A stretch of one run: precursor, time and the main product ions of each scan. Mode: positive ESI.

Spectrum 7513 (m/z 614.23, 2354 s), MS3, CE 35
mass/charge | INTENSITY
243.1738 | 15.58
259.0659 | 8.25
308.4079 | 7.42
354.2291 | 39.67
372.3352 | 42.87
465.0765 | 24.61
483.1915 | 100.00
568.2335 | 13.43
578.3945 | 8.74
596.1889 | 67.04

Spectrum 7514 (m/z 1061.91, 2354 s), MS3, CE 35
mass/charge | INTENSITY
586.8997 | 23.23
720.4411 | 42.09
784.6265 | 59.86
794.2478 | 22.99
802.3514 | 24.77
833.6007 | 19.68
969.0009 | 26.98
980.6823 | 100.00
1029.4966 | 24.21
1047.8668 | 20.78

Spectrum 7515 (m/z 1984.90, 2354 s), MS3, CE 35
mass/charge | INTENSITY
1886.5828 | 66.55
1904.2786 | 30.66
1914.4038 | 33.25
1924.0598 | 43.16
1929.9094 | 60.79
1948.8064 | 92.33
1958.7551 | 56.01
1965.3850 | 34.08
1971.2190 | 100.00
1977.0486 | 33.18

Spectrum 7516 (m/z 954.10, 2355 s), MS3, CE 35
mass/charge | INTENSITY
263.1129 | 51.22
757.3157 | 41.02
809.6028 | 40.72
843.5991 | 25.34
876.7615 | 16.76
887.3272 | 100.00
911.2390 | 27.93
916.3974 | 40.21
930.7880 | 19.25
939.0322 | 49.98

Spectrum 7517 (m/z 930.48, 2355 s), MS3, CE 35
mass/charge | INTENSITY
537.4398 | 100.00
689.1187 | 35.91
805.0628 | 61.96
843.6772 | 61.62
848.7755 | 54.10
853.9890 | 39.16
863.5642 | 60.21
875.8054 | 58.45
881.7488 | 50.44
882.9825 | 55.42

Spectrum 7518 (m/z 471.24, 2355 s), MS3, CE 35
mass/charge | INTENSITY
228.1978 | 16.99
244.1713 | 54.93
322.1157 | 15.06
340.1710 | 16.89
341.2588 | 16.02
358.2383 | 100.00
436.3620 | 14.44
443.1529 | 53.91
453.2607 | 36.99
454.2121 | 99.95

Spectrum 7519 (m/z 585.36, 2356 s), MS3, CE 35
mass/charge | INTENSITY
244.3687 | 38.60
340.7095 | 66.75
341.5628 | 27.98
425.5527 | 30.30
471.4416 | 48.34
522.4175 | 100.00
539.4481 | 40.26
540.3470 | 60.30
567.1644 | 78.61
568.2852 | 99.32

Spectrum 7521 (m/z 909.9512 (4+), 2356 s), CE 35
mass/charge | INTENSITY
464.2008 | 5.17
876.9998 | 29.57
978.4982 | 9.27
1021.1611 | 34.72
1058.8401 | 100.00
1087.8541 | 14.16
1125.8671 | 5.38
1909.0433 | 7.66
1927.2887 | 4.65
1991.4269 | 6.96

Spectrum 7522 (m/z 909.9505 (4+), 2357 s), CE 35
mass/charge | INTENSITY
876.9738 | 53.56
978.4890 | 14.49
1021.1083 | 37.82
1058.7754 | 100.00
1087.8301 | 17.94
1912.7657 | 13.92
1959.2883 | 9.40
1982.8834 | 16.21
1984.8186 | 16.53
1996.3655 | 12.40

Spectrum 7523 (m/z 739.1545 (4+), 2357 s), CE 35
mass/charge | INTENSITY
669.8279 | 67.14
706.4995 | 96.19
826.4676 | 31.84
869.0070 | 39.82
892.7249 | 100.00
941.8149 | 42.07
1944.6798 | 38.48
1981.2688 | 31.01
1995.1737 | 33.52
1999.6083 | 26.68

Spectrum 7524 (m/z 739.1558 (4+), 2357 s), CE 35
mass/charge | INTENSITY
669.9321 | 57.28
706.6406 | 61.52
826.5297 | 14.67
869.1325 | 27.91
892.8947 | 100.00
941.9907 | 27.05
1968.6315 | 18.36
1983.3488 | 41.04
1992.3207 | 13.32
1996.3577 | 13.51

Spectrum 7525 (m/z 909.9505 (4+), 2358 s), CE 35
mass/charge | INTENSITY
877.0585 | 34.30
978.5956 | 9.15
1021.2729 | 45.09
1058.9694 | 100.00
1088.0193 | 12.71
1947.5507 | 7.15
1953.3772 | 19.64
1964.0199 | 6.80
1966.5350 | 6.40
1977.3180 | 10.52

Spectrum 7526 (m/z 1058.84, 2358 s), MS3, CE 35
mass/charge | INTENSITY
945.4669 | 17.79
977.5078 | 49.98
978.5927 | 19.85
983.5039 | 100.00
992.2378 | 15.81
1006.0176 | 16.09
1015.4573 | 70.56
1021.2574 | 99.12
1024.1041 | 18.23
1044.0731 | 21.13

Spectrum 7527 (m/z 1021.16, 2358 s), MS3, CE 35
mass/charge | INTENSITY
632.0984 | 53.76
810.0200 | 100.00
896.1874 | 96.29
940.2625 | 72.75
966.4192 | 53.27
969.2483 | 64.06
978.6935 | 82.86
999.9508 | 62.40
1001.9159 | 84.96
1009.6602 | 77.73

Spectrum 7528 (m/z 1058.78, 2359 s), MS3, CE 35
mass/charge | INTENSITY
432.5753 | 23.39
714.0673 | 27.42
778.5604 | 25.98
949.7244 | 24.52
978.5741 | 100.00
1015.1316 | 36.28
1016.0579 | 76.32
1020.9963 | 73.34
1022.1470 | 62.84
1038.1548 | 24.33

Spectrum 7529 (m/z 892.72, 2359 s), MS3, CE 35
mass/charge | INTENSITY
643.5248 | 33.59
798.3167 | 26.90
827.1473 | 54.00
839.4695 | 29.42
849.0705 | 28.05
854.7891 | 35.99
857.5513 | 38.96
859.8400 | 38.72
865.2473 | 24.72
871.4669 | 100.00

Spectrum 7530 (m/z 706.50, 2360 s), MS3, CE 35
mass/charge | INTENSITY
487.5114 | 3.03
529.2811 | 2.13
634.4708 | 3.90
638.8227 | 12.60
653.4905 | 6.54
661.1348 | 9.83
669.8773 | 100.00
670.6791 | 4.64
690.5120 | 2.71
697.7972 | 3.65

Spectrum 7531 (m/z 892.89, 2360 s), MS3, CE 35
mass/charge | INTENSITY
821.0383 | 28.96
822.5248 | 16.88
827.0622 | 23.84
839.6342 | 22.91
854.7888 | 44.46
859.5473 | 18.66
865.6806 | 28.03
871.4241 | 100.00
872.1152 | 19.04
877.9035 | 30.83

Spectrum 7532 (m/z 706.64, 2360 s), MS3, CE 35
mass/charge | INTENSITY
601.8677 | 6.53
612.8257 | 5.60
645.9001 | 6.66
652.0875 | 11.98
656.9760 | 7.80
663.8395 | 7.89
667.4974 | 5.73
669.9352 | 100.00
682.2206 | 8.18
697.7844 | 5.99

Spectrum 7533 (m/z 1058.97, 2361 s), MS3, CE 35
mass/charge | INTENSITY
907.6874 | 18.46
940.4264 | 27.54
943.0426 | 15.04
972.0959 | 16.54
983.3959 | 39.14
1015.4919 | 30.08
1020.8495 | 48.49
1021.5247 | 100.00
1044.3689 | 26.61
1046.8824 | 15.88

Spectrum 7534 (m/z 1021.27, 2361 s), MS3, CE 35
mass/charge | INTENSITY
644.0527 | 24.08
710.3941 | 34.57
810.2463 | 100.00
886.1890 | 26.22
945.7048 | 95.21
972.5730 | 27.88
978.8668 | 33.23
983.5414 | 29.37
986.9033 | 46.95
1005.1387 | 24.73

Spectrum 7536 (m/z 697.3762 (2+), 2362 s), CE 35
mass/charge | INTENSITY
534.4139 | 2.54
591.0292 | 4.79
640.0578 | 15.19
648.6716 | 100.00

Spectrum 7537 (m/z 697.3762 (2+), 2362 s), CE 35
mass/charge | INTENSITY
478.0711 | 2.88
534.5965 | 5.71
591.2620 | 6.09
639.9513 | 16.15
640.7233 | 7.42
648.5130 | 100.00
649.1550 | 60.16
688.7984 | 3.89
757.6017 | 2.13

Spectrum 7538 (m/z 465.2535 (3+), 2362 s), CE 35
mass/charge | INTENSITY
201.0528 | 15.20
229.1186 | 18.65
387.3971 | 23.23
432.8635 | 19.27
447.8209 | 24.29
500.5336 | 18.68
527.0262 | 43.12
534.4440 | 96.44
535.0577 | 31.59
583.5491 | 100.00

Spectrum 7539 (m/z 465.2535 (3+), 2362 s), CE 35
mass/charge | INTENSITY
201.0993 | 13.26
229.0262 | 15.76
387.3236 | 18.47
432.8743 | 20.07
447.7053 | 12.34
500.3997 | 16.05
504.3758 | 16.20
526.9947 | 36.50
534.5881 | 100.00
583.5571 | 96.83

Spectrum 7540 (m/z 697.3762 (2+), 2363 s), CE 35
mass/charge | INTENSITY
591.2215 | 4.37
639.9308 | 9.19
640.6461 | 6.17
648.7536 | 100.00
649.6917 | 10.94
688.7307 | 2.97

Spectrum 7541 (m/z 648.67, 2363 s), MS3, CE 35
mass/charge | INTENSITY
387.4615 | 4.28
478.0115 | 13.66
492.0075 | 10.61
534.6091 | 25.54
539.4879 | 2.31
591.1649 | 100.00
628.5251 | 8.69
630.9754 | 3.07
639.7990 | 46.83
640.6077 | 6.09

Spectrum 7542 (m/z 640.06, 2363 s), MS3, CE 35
mass/charge | INTENSITY
477.9855 | 2.67
534.7802 | 4.24
539.2654 | 2.65
582.5530 | 3.89
591.2025 | 100.00
628.5450 | 5.54
630.7427 | 3.25
631.4553 | 2.62

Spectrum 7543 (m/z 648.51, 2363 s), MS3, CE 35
mass/charge | INTENSITY
477.9455 | 13.50
478.5760 | 3.51
492.0394 | 7.86
534.4631 | 19.95
535.1180 | 9.16
591.2349 | 100.00
628.5477 | 5.75
630.9450 | 5.39
639.8080 | 35.18
640.6225 | 4.55

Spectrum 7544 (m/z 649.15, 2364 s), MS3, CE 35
mass/charge | INTENSITY
228.9490 | 2.99
443.5418 | 2.49
478.0433 | 11.46
492.0829 | 9.64
534.6108 | 25.44
591.1865 | 100.00
592.1107 | 4.71
628.5065 | 6.19
639.8724 | 37.13
640.6161 | 8.91

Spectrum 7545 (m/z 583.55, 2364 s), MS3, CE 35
mass/charge | INTENSITY
534.5672 | 100.00

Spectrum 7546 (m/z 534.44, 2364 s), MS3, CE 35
mass/charge | INTENSITY
288.2928 | 2.52
387.3732 | 2.99
477.0956 | 3.04
478.0773 | 4.29
483.0937 | 7.96
492.1130 | 100.00
525.7996 | 5.31
526.5477 | 3.11

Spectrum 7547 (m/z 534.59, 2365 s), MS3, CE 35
mass/charge | INTENSITY
288.3177 | 2.22
434.9666 | 2.51
441.0714 | 2.89
477.9947 | 5.55
483.3429 | 5.15
492.0402 | 100.00
500.5344 | 2.64
525.6190 | 8.15
526.4310 | 2.20

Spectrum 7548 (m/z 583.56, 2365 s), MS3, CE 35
mass/charge | INTENSITY
534.4335 | 100.00
535.0627 | 47.56

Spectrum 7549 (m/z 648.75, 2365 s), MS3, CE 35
mass/charge | INTENSITY
387.3264 | 2.89
477.9454 | 8.49
478.5580 | 4.64
491.9922 | 7.50
534.6326 | 29.74
591.1992 | 100.00
592.1953 | 10.11
628.5278 | 5.62
639.8841 | 38.96
640.6078 | 8.83

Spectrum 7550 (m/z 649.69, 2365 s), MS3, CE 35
mass/charge | INTENSITY
478.2278 | 9.45
479.0876 | 3.37
492.4346 | 6.99
535.0074 | 16.02
582.8523 | 2.43
591.5579 | 100.00
628.5609 | 3.11
629.4929 | 4.53
640.0349 | 16.46
640.7223 | 30.05

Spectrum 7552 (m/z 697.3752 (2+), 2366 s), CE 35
mass/charge | INTENSITY
534.6693 | 3.67
591.0081 | 3.27
639.8867 | 11.06
640.5854 | 2.69
648.6783 | 100.00

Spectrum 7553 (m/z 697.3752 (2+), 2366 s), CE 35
mass/charge | INTENSITY
387.3038 | 2.64
478.0277 | 4.40
534.4294 | 2.39
591.2081 | 9.55
639.6213 | 5.35
640.2703 | 20.64
648.5380 | 100.00
649.1586 | 67.58
688.7567 | 2.74
1007.4847 | 3.20

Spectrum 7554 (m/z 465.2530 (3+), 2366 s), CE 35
mass/charge | INTENSITY
229.0234 | 15.39
387.3838 | 19.51
432.7424 | 22.57
447.9109 | 20.07
478.0973 | 13.06
500.5395 | 14.48
526.8536 | 34.33
534.5811 | 100.00
583.3941 | 74.17
584.0380 | 16.19

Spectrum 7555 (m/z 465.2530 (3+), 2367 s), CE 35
mass/charge | INTENSITY
201.1318 | 11.63
229.0288 | 14.43
387.3555 | 18.96
432.8554 | 24.28
447.9035 | 14.05
500.4399 | 13.39
504.4449 | 17.05
527.0432 | 39.99
534.6539 | 100.00
583.5903 | 93.31

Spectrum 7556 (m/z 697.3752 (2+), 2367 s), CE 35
mass/charge | INTENSITY
534.6121 | 2.46
591.2114 | 4.90
639.9039 | 10.09
640.6245 | 8.06
648.7448 | 100.00
649.7148 | 12.66
689.1452 | 3.05

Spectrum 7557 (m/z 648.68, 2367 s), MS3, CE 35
mass/charge | INTENSITY
478.1058 | 11.08
492.0002 | 11.16
534.5922 | 26.88
539.6031 | 3.25
582.3483 | 2.95
591.1018 | 100.00
628.5797 | 6.63
631.1137 | 3.54
639.7881 | 35.99
640.5525 | 4.26

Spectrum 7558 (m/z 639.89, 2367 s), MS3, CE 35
mass/charge | INTENSITY
424.0053 | 2.12
477.9921 | 4.87
534.4955 | 7.28
548.7233 | 2.72
582.1509 | 2.06
591.0807 | 100.00
591.9864 | 3.88
628.5305 | 5.83
631.0449 | 13.24

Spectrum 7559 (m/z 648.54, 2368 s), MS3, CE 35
mass/charge | INTENSITY
229.0158 | 3.74
478.1331 | 11.14
492.0386 | 6.83
534.5447 | 26.64
582.2321 | 3.11
591.1519 | 100.00
628.4642 | 5.88
631.2961 | 2.88
639.8488 | 41.55
640.7228 | 4.93

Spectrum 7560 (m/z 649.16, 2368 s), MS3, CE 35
mass/charge | INTENSITY
478.0920 | 13.09
492.1573 | 8.01
534.6247 | 23.23
539.3757 | 2.33
591.2241 | 100.00
592.1541 | 3.37
628.5020 | 6.20
630.7828 | 2.06
639.8143 | 31.08
640.5028 | 9.79

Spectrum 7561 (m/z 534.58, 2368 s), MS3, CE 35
mass/charge | INTENSITY
387.3611 | 3.40
440.3354 | 2.26
443.4244 | 3.63
477.7877 | 4.53
483.1250 | 7.28
492.0449 | 100.00
501.4855 | 2.13
511.8864 | 5.39
525.9483 | 13.45
526.6273 | 2.71

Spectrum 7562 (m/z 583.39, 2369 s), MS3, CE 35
mass/charge | INTENSITY
534.5151 | 100.00

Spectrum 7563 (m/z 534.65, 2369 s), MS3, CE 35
mass/charge | INTENSITY
311.2820 | 2.73
440.3591 | 3.16
443.7083 | 3.72
478.2943 | 2.69
482.9962 | 3.65
492.0656 | 100.00
492.9877 | 4.42
511.1057 | 7.44
512.0226 | 5.75
526.0494 | 15.97

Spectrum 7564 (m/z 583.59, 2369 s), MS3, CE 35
mass/charge | INTENSITY
534.5529 | 100.00

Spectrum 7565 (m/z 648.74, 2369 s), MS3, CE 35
mass/charge | INTENSITY
478.0491 | 12.83
492.0916 | 9.81
534.6567 | 25.73
535.6476 | 2.39
591.2295 | 100.00
628.5259 | 7.04
629.6437 | 3.20
639.8379 | 33.06
640.5787 | 8.84

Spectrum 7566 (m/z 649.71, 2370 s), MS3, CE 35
mass/charge | INTENSITY
478.2571 | 15.31
492.2202 | 5.94
534.9665 | 33.74
539.6334 | 3.37
582.9596 | 3.27
591.4512 | 100.00
592.0735 | 23.56
628.6046 | 4.97
640.3177 | 57.91
641.0782 | 6.49

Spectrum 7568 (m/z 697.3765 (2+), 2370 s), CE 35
mass/charge | INTENSITY
477.8421 | 2.01
534.5966 | 3.03
591.1298 | 4.86
639.9243 | 12.66
640.5561 | 3.04
648.6679 | 100.00

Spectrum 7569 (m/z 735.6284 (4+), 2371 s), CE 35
mass/charge | INTENSITY
405.7919 | 16.91
687.2726 | 14.36
710.9205 | 100.00
805.3235 | 11.11
810.4931 | 47.07
908.6841 | 16.13
1030.1925 | 13.76
1065.5746 | 38.48
1066.1965 | 27.08
1932.6971 | 12.34

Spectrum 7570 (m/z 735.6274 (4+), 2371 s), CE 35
mass/charge | INTENSITY
405.9367 | 19.70
527.4222 | 12.83
687.2552 | 13.39
710.9526 | 100.00
810.5489 | 44.60
908.8531 | 14.99
1030.2563 | 14.26
1065.9489 | 72.17
1963.3175 | 14.71
1983.8246 | 20.72

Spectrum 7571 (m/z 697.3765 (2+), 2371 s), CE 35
mass/charge | INTENSITY
534.6423 | 3.41
591.2512 | 5.40
639.8997 | 9.20
640.5797 | 5.77
648.7766 | 100.00

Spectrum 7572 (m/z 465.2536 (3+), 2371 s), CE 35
mass/charge | INTENSITY
201.0572 | 11.63
228.9815 | 16.54
387.3579 | 18.85
432.7962 | 14.89
447.8452 | 16.67
500.4831 | 13.39
526.8536 | 29.42
534.5570 | 100.00
583.3544 | 67.53
583.9716 | 18.66

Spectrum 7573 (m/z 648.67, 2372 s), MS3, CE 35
mass/charge | INTENSITY
387.3535 | 2.60
478.0536 | 10.14
492.1183 | 10.49
534.5547 | 40.41
539.3398 | 2.85
582.5768 | 2.94
591.1083 | 100.00
628.5540 | 8.67
639.7474 | 39.82
640.5554 | 7.75

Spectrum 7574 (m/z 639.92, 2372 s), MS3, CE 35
mass/charge | INTENSITY
477.9125 | 7.11
492.7266 | 2.50
535.0306 | 3.91
591.1093 | 100.00
592.3875 | 2.46
623.0553 | 3.39
626.1546 | 3.62
628.4722 | 4.13
630.0526 | 2.44
630.9091 | 3.59

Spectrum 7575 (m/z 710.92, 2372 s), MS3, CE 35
mass/charge | INTENSITY
597.2242 | 11.98
635.9312 | 12.63
638.3571 | 14.25
654.3842 | 19.54
673.2657 | 24.83
677.8561 | 11.19
682.6890 | 12.59
687.1819 | 100.00
688.1283 | 13.50
699.3273 | 12.23

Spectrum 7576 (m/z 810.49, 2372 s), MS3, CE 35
mass/charge | INTENSITY
311.4421 | 4.94
465.3108 | 3.19
527.3734 | 100.00
594.5941 | 4.72
748.3630 | 2.04

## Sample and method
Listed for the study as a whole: food metagenome, blank sample
Instrument: LTQ-FT (Thermo Fisher Scientific)
Sample: food: Yogurt; organism: food metagenome
Title: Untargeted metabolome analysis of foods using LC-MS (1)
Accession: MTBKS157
